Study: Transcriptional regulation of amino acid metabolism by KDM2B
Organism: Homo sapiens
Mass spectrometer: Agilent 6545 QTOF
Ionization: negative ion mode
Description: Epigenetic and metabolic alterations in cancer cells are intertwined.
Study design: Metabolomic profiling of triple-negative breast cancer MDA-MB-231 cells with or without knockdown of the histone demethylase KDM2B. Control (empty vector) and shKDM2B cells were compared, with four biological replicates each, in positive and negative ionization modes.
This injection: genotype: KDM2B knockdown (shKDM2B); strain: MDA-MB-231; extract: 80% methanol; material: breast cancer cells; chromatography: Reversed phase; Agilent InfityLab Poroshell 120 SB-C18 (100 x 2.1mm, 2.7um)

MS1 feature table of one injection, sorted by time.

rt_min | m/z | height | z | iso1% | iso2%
16.89 | 247.0584 | 2.2e5 | - | - | -
16.90 | 538.3155 | 1.1e5 | 1 | 35 | -
16.92 | 321.1743 | 6.8e4 | - | - | -
16.97 | 129.0199 | 5.2e4 | - | - | -
16.98 | 313.2389 | 2.4e5 | 1 | 20 | -
16.98 | 423.3267 | 3.7e4 | - | - | -
16.99 | 160.9753 | 4.3e4 | - | - | -
17.00 | 343.2490 | 6.6e4 | - | - | -
17.00 | 588.3307 | 1.5e5 | 1 | 36 | 9
17.01 | 564.3310 | 9.7e4 | 1 | 43 | -
17.02 | 337.1999 | 4.3e4 | - | - | -
17.02 | 222.0248 | 3.7e4 | - | - | -
17.04 | 199.8043 | 9.2e4 | - | - | -
17.05 | 162.8379 | 3.0e5 | - | - | -
17.05 | 197.8071 | 1.9e5 | - | - | -
17.05 | 195.8099 | 1.5e5 | - | - | -
17.05 | 451.0026 | 4.3e4 | - | - | -
17.07 | 136.9085 | 3.9e4 | - | - | -
17.08 | 349.0122 | 4.7e4 | - | - | -
17.10 | 161.0232 | 4.5e4 | - | - | -
17.10 | 321.2102 | 3.9e4 | - | - | -
17.10 | 579.0283 | 3.6e4 | - | - | -
17.14 | 315.2535 | 1.1e5 | 1 | 21 | -
17.15 | 379.1566 | 6.8e4 | 1 | 22 | -
17.15 | 500.2780 | 6.6e4 | - | - | -
17.17 | 397.2269 | 2.2e5 | 1 | 24 | -
17.17 | 377.2731 | 3.9e4 | - | - | -
17.20 | 443.3496 | 1.4e5 | 1 | 23 | 9
17.20 | 588.3306 | 4.4e4 | - | - | -
17.22 | 257.2121 | 1.9e5 | 1 | 15 | -
17.22 | 349.0558 | 5.3e4 | - | - | -
17.22 | 451.0381 | 4.5e4 | - | - | -
17.22 | 161.0232 | 4.4e4 | - | - | -
17.22 | 283.2277 | 4.2e4 | - | - | -
17.22 | 564.3308 | 4.0e4 | 1 | 23 | -
17.23 | 435.0077 | 3.7e4 | - | - | -
17.23 | 285.2435 | 3.7e4 | - | - | -
17.25 | 619.2891 | 9.9e4 | 1 | 37 | -
17.25 | 397.0302 | 3.6e4 | - | - | -
17.26 | 315.0278 | 4.4e4 | - | - | -
17.29 | 421.2272 | 1.3e5 | 1 | 23 | -
17.29 | 441.2525 | 9.9e4 | 1 | 20 | -
17.30 | 188.9323 | 7.0e4 | - | - | -
17.30 | 146.0108 | 3.7e4 | - | - | -
17.31 | 540.3322 | 3.0e5 | 1 | 27 | 8
17.31 | 297.2434 | 1.6e5 | 1 | 24 | -
17.31 | 160.9753 | 3.8e4 | - | - | -
17.35 | 465.2891 | 2.3e5 | 1 | 26 | -
17.35 | 299.2594 | 1.7e5 | 1 | 21 | -
17.35 | 383.3171 | 4.6e4 | - | - | -
17.36 | 339.2151 | 8.5e4 | - | - | -
17.36 | 613.4292 | 3.7e4 | - | - | -
17.37 | 317.2338 | 7.0e4 | - | - | -
17.38 | 327.2538 | 8.7e4 | - | - | -
17.40 | 467.3046 | 1.1e5 | 1 | 25 | -
17.40 | 485.2787 | 4.3e4 | 1 | 32 | -
17.40 | 377.2730 | 4.0e4 | - | - | -
17.42 | 323.1901 | 1.3e5 | 1 | 18 | -
17.45 | 297.2434 | 2.6e5 | 1 | 22 | -
17.45 | 343.2490 | 4.4e4 | - | - | -
17.46 | 452.2791 | 9.4e4 | 1 | 23 | -
17.47 | 478.2938 | 1.3e5 | 1 | 27 | -
17.47 | 613.4289 | 4.2e4 | - | - | -
17.47 | 449.0058 | 3.9e4 | - | - | -
17.47 | 363.0280 | 3.7e4 | - | - | -
17.48 | 283.2277 | 1.1e5 | 1 | 24 | -
17.48 | 429.0360 | 4.4e4 | - | - | -
17.48 | 313.2382 | 4.2e4 | - | - | -
17.48 | 161.0231 | 4.1e4 | - | - | -
17.49 | 299.2593 | 1.8e5 | 1 | 22 | -
17.49 | 451.3068 | 5.3e4 | - | - | -
17.49 | 451.0025 | 4.0e4 | - | - | -
17.50 | 361.0114 | 4.0e4 | - | - | -
17.51 | 613.3642 | 4.7e4 | - | - | -
17.51 | 331.0221 | 3.8e4 | - | - | -
17.52 | 522.2841 | 1.5e5 | 1 | 32 | -
17.52 | 619.2893 | 6.2e4 | 1 | 36 | -
17.52 | 451.0381 | 5.5e4 | - | - | -
17.54 | 530.3027 | 3.8e4 | - | - | -
17.55 | 608.3176 | 4.2e4 | - | - | -
17.59 | 160.8408 | 2.8e5 | - | - | -
17.60 | 160.9752 | 3.7e4 | - | - | -
17.62 | 528.3108 | 7.1e4 | 1 | 37 | -
17.62 | 312.2544 | 6.0e4 | - | - | -
17.62 | 279.0528 | 5.0e4 | - | - | -
17.62 | 331.0459 | 4.3e4 | - | - | -
17.64 | 285.2070 | 1.3e5 | 1 | 18 | -
17.64 | 303.0554 | 4.3e4 | - | - | -
17.64 | 433.3343 | 4.0e4 | - | - | -
17.65 | 299.2593 | 2.1e5 | 1 | 19 | -
17.65 | 343.2491 | 5.5e4 | - | - | -
17.65 | 579.3920 | 4.3e4 | 1 | 39 | -
17.66 | 297.2430 | 3.4e5 | 1 | 19 | -
17.66 | 335.1894 | 5.2e4 | - | - | -
17.66 | 161.0231 | 4.2e4 | - | - | -
17.67 | 478.2940 | 1.7e5 | 1 | 27 | -
17.67 | 279.0483 | 4.7e4 | - | - | -
17.67 | 475.0208 | 3.6e4 | - | - | -
17.68 | 449.0239 | 3.7e4 | - | - | -
17.69 | 102.9553 | 1.2e5 | - | - | -
17.69 | 393.0181 | 3.6e4 | - | - | -
17.70 | 201.0220 | 4.1e4 | - | - | -
17.71 | 571.4187 | 5.7e4 | - | - | -
17.72 | 367.2162 | 7.3e4 | 1 | 19 | -
17.72 | 613.4288 | 4.2e4 | - | - | -
17.74 | 522.2838 | 6.1e4 | 1 | 27 | -
17.74 | 449.0058 | 3.7e4 | - | - | -
17.75 | 566.3455 | 3.3e5 | 1 | 30 | 6
17.77 | 637.5883 | 1.4e5 | - | - | -
17.77 | 164.8349 | 9.2e4 | - | - | -
17.77 | 341.2700 | 8.3e4 | - | - | -
17.77 | 451.2731 | 4.1e4 | 1 | 33 | -
17.78 | 265.1480 | 4.9e4 | - | - | -
17.81 | 436.2831 | 1.2e5 | 1 | 27 | -
17.81 | 333.0179 | 6.2e4 | - | - | -
17.81 | 152.9958 | 5.8e4 | - | - | -
17.81 | 551.4028 | 5.1e4 | - | - | -
17.84 | 638.5934 | 7.0e4 | - | - | -
17.84 | 613.3638 | 4.9e4 | - | - | -
17.84 | 569.0238 | 4.6e4 | - | - | -
17.85 | 393.1716 | 6.9e4 | - | - | -
17.87 | 483.0080 | 5.0e4 | - | - | -
17.88 | 279.0482 | 5.2e4 | - | - | -
17.88 | 221.8510 | 4.3e4 | - | - | -
17.89 | 223.8483 | 4.0e4 | - | - | -
17.90 | 419.0323 | 5.8e4 | - | - | -
17.90 | 553.4954 | 5.6e4 | 1 | 39 | -
17.90 | 400.3430 | 5.3e4 | - | - | -
17.90 | 331.0222 | 4.8e4 | - | - | -
17.90 | 615.4262 | 4.7e4 | - | - | -
17.90 | 435.0078 | 4.2e4 | - | - | -
17.90 | 417.0001 | 3.8e4 | - | - | -
17.91 | 571.4970 | 8.1e4 | - | - | -
17.91 | 343.2491 | 5.0e4 | - | - | -
17.91 | 467.0145 | 4.3e4 | - | - | -
17.98 | 495.3181 | 5.4e4 | - | - | -
17.98 | 417.0171 | 4.2e4 | - | - | -
17.99 | 571.4192 | 6.5e4 | 1 | 42 | -
17.99 | 538.3852 | 5.2e4 | - | - | -
18.00 | 391.2523 | 8.8e4 | 1 | 29 | -
18.01 | 495.0283 | 3.9e4 | - | - | -
18.02 | 435.2111 | 1.4e5 | 1 | 28 | -
18.03 | 367.2645 | 5.0e4 | - | - | -
18.03 | 381.3371 | 4.0e4 | - | - | -
18.04 | 489.3628 | 1.1e5 | - | - | -
18.04 | 597.3050 | 4.2e4 | - | - | -
18.05 | 417.3413 | 2.0e5 | - | - | -
18.05 | 180.9720 | 7.1e4 | - | - | -
18.05 | 397.0299 | 4.6e4 | - | - | -
18.06 | 399.2754 | 1.3e5 | 1 | 22 | -
18.06 | 371.0149 | 4.6e4 | - | - | -
18.06 | 269.2125 | 4.3e4 | - | - | -
18.06 | 445.0318 | 4.1e4 | - | - | -
18.09 | 418.3442 | 6.0e4 | - | - | -
18.09 | 333.0185 | 6.0e4 | - | - | -
18.09 | 285.2436 | 2.1e5 | 1 | 19 | -
18.09 | 385.3144 | 9.5e4 | - | - | -
18.09 | 417.0005 | 3.8e4 | - | - | -
18.11 | 525.3571 | 7.2e4 | 1 | 41 | -
18.11 | 307.1949 | 4.9e4 | - | - | -
18.13 | 550.4037 | 2.2e5 | - | - | -
18.13 | 537.3860 | 1.5e5 | - | - | -
18.13 | 180.8987 | 7.2e4 | - | - | -
18.13 | 463.0225 | 4.5e4 | - | - | -
18.13 | 509.3342 | 4.5e4 | - | - | -
18.13 | 341.2701 | 4.3e4 | - | - | -
18.13 | 627.3783 | 4.0e4 | - | - | -
18.14 | 431.3192 | 7.5e4 | 1 | 32 | -
18.14 | 469.0289 | 6.0e4 | - | - | -
18.14 | 257.0056 | 5.2e4 | - | - | -
18.14 | 357.2646 | 4.5e4 | - | - | -
18.14 | 631.4400 | 3.9e4 | - | - | -
18.15 | 385.0110 | 4.8e4 | - | - | -
18.15 | 885.5490 | 4.5e4 | 1 | 55 | -
18.15 | 449.0239 | 3.8e4 | - | - | -
18.16 | 355.2858 | 6.1e4 | - | - | -
18.16 | 501.0367 | 4.6e4 | - | - | -
18.17 | 337.2051 | 2.7e5 | 1 | 17 | -
18.17 | 401.3094 | 5.8e4 | - | - | -
18.18 | 381.0187 | 5.6e4 | - | - | -
18.18 | 611.5638 | 5.4e4 | - | - | -
18.20 | 447.0270 | 4.8e4 | - | - | -
18.21 | 433.0112 | 5.9e4 | - | - | -
18.21 | 551.0334 | 4.1e4 | - | - | -
18.22 | 327.2538 | 6.5e4 | 1 | 26 | -
18.22 | 479.0331 | 4.0e4 | - | - | -
18.23 | 405.2840 | 4.0e4 | - | - | -
18.24 | 367.2462 | 5.6e4 | - | - | -
18.25 | 570.4229 | 5.0e4 | - | - | -
18.25 | 497.0244 | 4.6e4 | - | - | -
18.25 | 805.5798 | 4.1e4 | - | - | -
18.26 | 599.5297 | 7.7e4 | - | - | -
18.26 | 614.4304 | 5.2e4 | - | - | -
18.26 | 586.4365 | 4.2e4 | - | - | -
18.27 | 630.4420 | 4.5e4 | - | - | -
18.28 | 355.0202 | 1.2e5 | - | - | -
18.28 | 491.3865 | 9.1e4 | - | - | -
18.28 | 571.4187 | 7.7e4 | - | - | -
18.28 | 613.4292 | 6.6e4 | - | - | -
18.28 | 585.4358 | 5.5e4 | - | - | -
18.28 | 405.2652 | 5.4e4 | - | - | -
18.28 | 473.0042 | 5.4e4 | - | - | -
18.28 | 500.4184 | 4.9e4 | - | - | -
18.28 | 656.4385 | 4.8e4 | - | - | -
18.28 | 657.4366 | 4.3e4 | 1 | 39 | -
18.29 | 501.4147 | 1.7e5 | 1 | 32 | -
18.29 | 612.4319 | 6.2e4 | - | - | -
18.29 | 351.2519 | 4.3e4 | - | - | -
18.29 | 417.0171 | 3.6e4 | - | - | -
18.30 | 173.0228 | 7.9e4 | - | - | -
18.30 | 486.2917 | 3.6e4 | - | - | -
18.31 | 480.3101 | 1.2e5 | 1 | 36 | -
18.31 | 429.1942 | 8.0e4 | 1 | 22 | 34
18.31 | 443.2804 | 7.6e4 | 1 | 19 | -
18.31 | 442.2842 | 5.3e4 | - | - | -
18.31 | 315.0276 | 4.7e4 | - | - | -
18.31 | 487.2867 | 4.5e4 | - | - | -
18.31 | 492.3890 | 3.9e4 | - | - | -
18.31 | 413.2216 | 3.8e4 | - | - | -
18.31 | 200.9972 | 3.7e4 | - | - | -
18.32 | 291.0071 | 2.0e5 | - | - | -
18.32 | 329.2695 | 1.2e5 | 1 | 21 | -
18.32 | 345.2816 | 1.0e5 | - | - | -
18.32 | 351.0087 | 8.5e4 | - | - | -
18.32 | 365.0238 | 5.1e4 | - | - | -
18.32 | 413.0247 | 4.3e4 | - | - | -
18.32 | 584.4381 | 3.8e4 | - | - | -
18.32 | 443.0152 | 3.7e4 | - | - | -
18.33 | 267.0099 | 7.7e4 | - | - | -
18.33 | 163.0387 | 7.7e4 | - | - | -
18.33 | 303.0076 | 4.5e4 | - | - | -
18.34 | 449.0059 | 4.2e4 | - | - | -
18.35 | 307.1946 | 3.5e5 | 1 | 17 | 6
18.35 | 349.0125 | 5.6e4 | - | - | -
18.37 | 337.0291 | 8.5e4 | - | - | -
18.37 | 804.5779 | 7.4e4 | - | - | -
18.37 | 597.3044 | 4.5e4 | 1 | 31 | -
18.37 | 363.0282 | 4.2e4 | - | - | -
18.37 | 395.0140 | 3.6e4 | - | - | -
18.40 | 110.9838 | 4.4e4 | - | - | -
18.43 | 283.0005 | 4.5e4 | - | - | -
18.46 | 170.9863 | 7.1e4 | - | - | -
18.46 | 228.9896 | 4.1e4 | - | - | -
18.46 | 313.0115 | 3.6e4 | - | - | -
18.48 | 415.0212 | 5.0e4 | - | - | -
18.49 | 440.9985 | 5.8e4 | - | - | -
18.50 | 269.0060 | 5.4e4 | - | - | -
18.52 | 381.2311 | 1.2e5 | 1 | 18 | -
18.52 | 524.2994 | 1.2e5 | 1 | 26 | -
18.52 | 445.0324 | 4.0e4 | - | - | -
18.52 | 547.0208 | 3.9e4 | - | - | -
18.53 | 241.0104 | 2.3e5 | - | - | -
18.53 | 323.0138 | 1.5e5 | - | - | -
18.53 | 568.3612 | 8.4e4 | 1 | 31 | -
18.53 | 146.0302 | 7.0e4 | - | - | -
18.53 | 301.0120 | 6.1e4 | - | - | -
18.53 | 348.0920 | 4.4e4 | - | - | -
18.54 | 317.0067 | 7.7e4 | - | - | -
18.54 | 431.0155 | 5.7e4 | - | - | -
18.54 | 451.0022 | 5.2e4 | - | - | -
18.54 | 253.0101 | 4.4e4 | - | - | -
18.54 | 565.0120 | 4.0e4 | - | - | -
18.55 | 283.0212 | 5.5e4 | - | - | -
18.56 | 144.9907 | 1.8e5 | - | - | -
18.56 | 286.9965 | 7.7e4 | - | - | -
18.56 | 417.0001 | 4.8e4 | - | - | -
18.57 | 209.0033 | 2.1e5 | - | - | -
18.57 | 373.0104 | 1.4e5 | - | - | -
18.57 | 223.0196 | 1.3e5 | - | - | -
18.59 | 226.9942 | 2.5e5 | - | - | -
18.59 | 288.0769 | 9.9e4 | - | - | -
18.59 | 110.9744 | 8.0e4 | - | - | -
18.59 | 360.0723 | 4.4e4 | - | - | -
18.61 | 92.9942 | 1.5e5 | - | - | -
18.61 | 180.9880 | 9.4e4 | - | - | -
18.61 | 229.0574 | 4.6e4 | - | - | -
18.62 | 194.9876 | 2.1e5 | - | - | -
18.62 | 172.0269 | 1.5e5 | - | - | -
18.62 | 152.9992 | 5.4e4 | - | - | -
18.63 | 291.0657 | 3.1e5 | - | - | -
18.63 | 245.0659 | 3.0e5 | - | - | -
18.63 | 139.9963 | 2.0e5 | - | - | -
18.64 | 289.0732 | 2.9e5 | - | - | -
18.64 | 118.0351 | 2.7e5 | - | - | -
18.64 | 145.0280 | 1.8e5 | - | - | -
18.64 | 133.0107 | 1.7e5 | - | - | -
18.64 | 187.0424 | 1.6e5 | - | - | -
18.64 | 335.0727 | 1.3e5 | - | - | -
18.64 | 162.0422 | 9.8e4 | - | - | -
18.64 | 367.0030 | 6.8e4 | - | - | -
18.64 | 185.0059 | 6.4e4 | - | - | -
18.64 | 299.0161 | 6.1e4 | - | - | -
18.64 | 384.9937 | 4.5e4 | - | - | -
18.64 | 139.0000 | 4.5e4 | - | - | -
18.66 | 334.0759 | 2.0e5 | - | - | -
18.66 | 318.0676 | 1.9e5 | - | - | -
18.66 | 129.0196 | 9.7e4 | - | - | -
18.66 | 363.0719 | 6.6e4 | - | - | -
18.66 | 254.9898 | 6.3e4 | - | - | -
18.67 | 230.0538 | 3.0e5 | - | - | -
18.67 | 264.0366 | 3.0e5 | - | - | -
18.67 | 251.0537 | 2.6e5 | - | - | -
18.67 | 148.0266 | 1.8e5 | - | - | -
18.67 | 346.0568 | 1.1e5 | - | - | -
18.67 | 164.0409 | 9.8e4 | - | - | -
18.67 | 242.9429 | 7.8e4 | - | - | -
18.68 | 165.0374 | 2.1e5 | - | - | -
18.69 | 295.0603 | 1.2e5 | - | - | -
18.69 | 164.9263 | 6.7e4 | - | - | -
18.70 | 250.0569 | 3.6e5 | - | - | -
18.70 | 294.0643 | 1.6e5 | - | - | -
18.71 | 202.0185 | 2.6e5 | - | - | -
18.71 | 265.0324 | 2.4e5 | - | - | -
18.71 | 333.0805 | 1.5e5 | - | - | -
18.71 | 292.0314 | 9.3e4 | - | - | -
18.71 | 244.0692 | 8.2e4 | - | - | -
18.71 | 296.6169 | 6.3e4 | 2 | 40 | -
18.71 | 302.0500 | 4.4e4 | - | - | -
18.71 | 248.5812 | 4.3e4 | - | - | -
18.73 | 321.0569 | 3.7e5 | - | - | -
18.73 | 280.0481 | 3.4e5 | - | - | -
18.73 | 163.0046 | 2.2e5 | - | - | -
18.73 | 192.0332 | 1.8e5 | - | - | -
18.73 | 145.0280 | 1.7e5 | - | - | -
18.73 | 160.9755 | 1.1e5 | - | - | -
18.73 | 192.9282 | 8.6e4 | - | - | -
18.73 | 172.8291 | 8.4e4 | - | - | -
18.73 | 345.0611 | 7.9e4 | - | - | -
18.73 | 255.0261 | 7.2e4 | - | - | -
18.73 | 344.0644 | 5.2e4 | - | - | -
18.73 | 208.0449 | 4.8e4 | - | - | -
18.73 | 416.0603 | 4.2e4 | - | - | -
18.73 | 266.0173 | 4.0e4 | - | - | -
18.74 | 149.0228 | 2.2e5 | - | - | -
18.74 | 103.0230 | 1.4e5 | - | - | -
18.74 | 144.0317 | 1.3e5 | - | - | -
18.74 | 201.0219 | 1.2e5 | - | - | -
18.74 | 364.0679 | 7.4e4 | - | - | -
18.74 | 160.0267 | 6.8e4 | - | - | -
18.74 | 415.0644 | 4.7e4 | - | - | -
18.74 | 372.0535 | 3.8e4 | - | - | -
18.75 | 193.0294 | 2.4e5 | - | - | -
18.75 | 281.0451 | 2.2e5 | - | - | -
18.75 | 279.0529 | 1.6e5 | - | - | -
18.75 | 349.0554 | 1.3e5 | - | - | -
18.75 | 252.9671 | 5.3e4 | - | - | -
18.75 | 308.0797 | 4.9e4 | - | - | -
18.75 | 402.0443 | 4.0e4 | - | - | -
18.75 | 365.0636 | 4.0e4 | - | - | -
18.76 | 285.0007 | 8.1e4 | - | - | -
18.76 | 164.8349 | 7.8e4 | - | - | -
18.77 | 178.0171 | 3.3e5 | - | - | -
18.77 | 207.0458 | 1.8e5 | - | - | -
18.77 | 170.8320 | 1.7e5 | 1 | 7 | -
18.77 | 168.8351 | 1.3e5 | - | - | -
18.77 | 251.9685 | 8.5e4 | - | - | -
18.79 | 173.0269 | 2.4e5 | - | - | -
18.79 | 222.0244 | 9.3e4 | - | - | -
18.79 | 137.0049 | 4.6e4 | - | - | -
18.81 | 157.0147 | 2.5e5 | - | - | -
18.81 | 350.0514 | 1.3e5 | - | - | -
18.81 | 194.0295 | 1.0e5 | - | - | -
18.81 | 401.0488 | 4.9e4 | - | - | -
18.81 | 347.0528 | 4.7e4 | - | - | -
18.81 | 135.0065 | 4.0e4 | - | - | -
18.82 | 293.0688 | 9.8e4 | - | - | -
18.82 | 215.0417 | 7.7e4 | - | - | -
18.82 | 252.9936 | 6.0e4 | - | - | -
18.83 | 331.0449 | 1.1e5 | - | - | -
18.84 | 288.0339 | 9.5e4 | - | - | -
18.84 | 348.0591 | 6.6e4 | - | - | -
18.84 | 238.0366 | 5.8e4 | - | - | -
18.84 | 317.0717 | 5.1e4 | - | - | -
18.85 | 303.0555 | 9.6e4 | - | - | -
18.86 | 259.0492 | 1.5e5 | - | - | -
18.86 | 110.9838 | 4.8e4 | - | - | -
18.87 | 107.0139 | 5.0e4 | - | - | -
18.87 | 358.0376 | 3.8e4 | - | - | -
18.89 | 332.0414 | 1.2e5 | - | - | -
18.89 | 134.8635 | 4.8e4 | - | - | -
18.90 | 212.9968 | 4.7e4 | - | - | -
18.91 | 117.0179 | 2.1e5 | - | - | -
18.94 | 287.0387 | 6.0e4 | - | - | -
18.95 | 195.0257 | 9.2e4 | - | - | -
18.95 | 196.9847 | 6.2e4 | - | - | -
18.95 | 238.9961 | 4.9e4 | - | - | -
18.95 | 278.0570 | 3.6e4 | - | - | -
18.99 | 111.0185 | 4.0e4 | - | - | -
19.00 | 132.8665 | 7.8e4 | - | - | -
19.01 | 206.0493 | 9.5e4 | - | - | -
19.02 | 292.0491 | 1.0e5 | - | - | -
19.02 | 333.0370 | 6.0e4 | - | - | -
19.03 | 201.9314 | 1.1e5 | - | - | -
19.04 | 170.9899 | 7.5e4 | - | - | -
19.04 | 330.0484 | 6.4e4 | - | - | -
19.05 | 222.9838 | 7.8e4 | - | - | -
19.05 | 293.0446 | 8.3e4 | - | - | -
19.12 | 93.0063 | 4.1e4 | - | - | -
19.12 | 110.9838 | 3.6e4 | - | - | -
19.16 | 164.9263 | 8.8e4 | - | - | -
